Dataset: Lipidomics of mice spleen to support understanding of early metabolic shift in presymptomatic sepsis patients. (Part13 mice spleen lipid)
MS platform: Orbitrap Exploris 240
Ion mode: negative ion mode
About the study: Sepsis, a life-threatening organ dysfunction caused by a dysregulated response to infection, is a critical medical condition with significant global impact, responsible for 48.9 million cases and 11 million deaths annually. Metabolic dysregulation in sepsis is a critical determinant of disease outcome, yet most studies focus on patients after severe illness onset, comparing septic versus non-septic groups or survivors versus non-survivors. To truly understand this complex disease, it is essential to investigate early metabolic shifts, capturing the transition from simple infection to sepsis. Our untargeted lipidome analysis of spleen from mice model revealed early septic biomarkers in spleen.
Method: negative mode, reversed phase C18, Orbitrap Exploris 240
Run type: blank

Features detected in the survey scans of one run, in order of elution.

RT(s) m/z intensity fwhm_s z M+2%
632 789.144 3.4e5 9 - -
632 1011.199 2.4e5 5 - -
632 907.207 1.1e6 8 - -
632 1145.083 5.3e5 21 - -
632 1174.150 3.3e5 5 1 -
632 729.106 3.0e5 9 - -
632 1056.245 2.6e5 11 - -
632 791.143 2.4e5 6 - -
632 227.495 2.2e5 7 - -
632 876.145 2.0e5 9 - -
632 1140.228 1.9e5 16 1 -
632 729.176 1.9e5 11 - -
632 1139.146 1.8e5 16 - -
633 1093.240 1.1e6 12 - -
633 1142.085 7.3e5 22 - -
633 507.121 2.4e5 10 1 -
633 1147.198 1.9e5 9 - -
633 803.104 1.6e5 7 - -
633 1137.144 1.6e5 9 - -
634 225.025 9.1e5 10 - -
634 1050.250 4.3e5 10 - -
634 954.127 3.1e5 8 - -
634 790.144 2.8e5 7 - -
634 201.071 2.6e5 11 - -
634 1184.126 2.3e5 6 - -
634 227.493 2.2e5 8 - -
634 248.900 2.1e5 11 - -
634 1193.159 1.7e5 6 1 -
634 224.027 1.1e6 9 - -
634 203.074 4.7e5 10 - -
634 1055.246 4.5e5 10 - -
634 299.044 2.4e5 9 - -
634 570.846 2.3e5 19 - -
634 576.863 1.8e5 18 - -
635 241.056 1.1e6 10 - -
635 1143.085 8.1e5 19 1 -
635 1026.393 3.6e5 10 - -
635 1071.144 2.9e5 10 - -
635 1069.143 2.7e5 10 - -
635 1132.118 2.4e5 14 - -
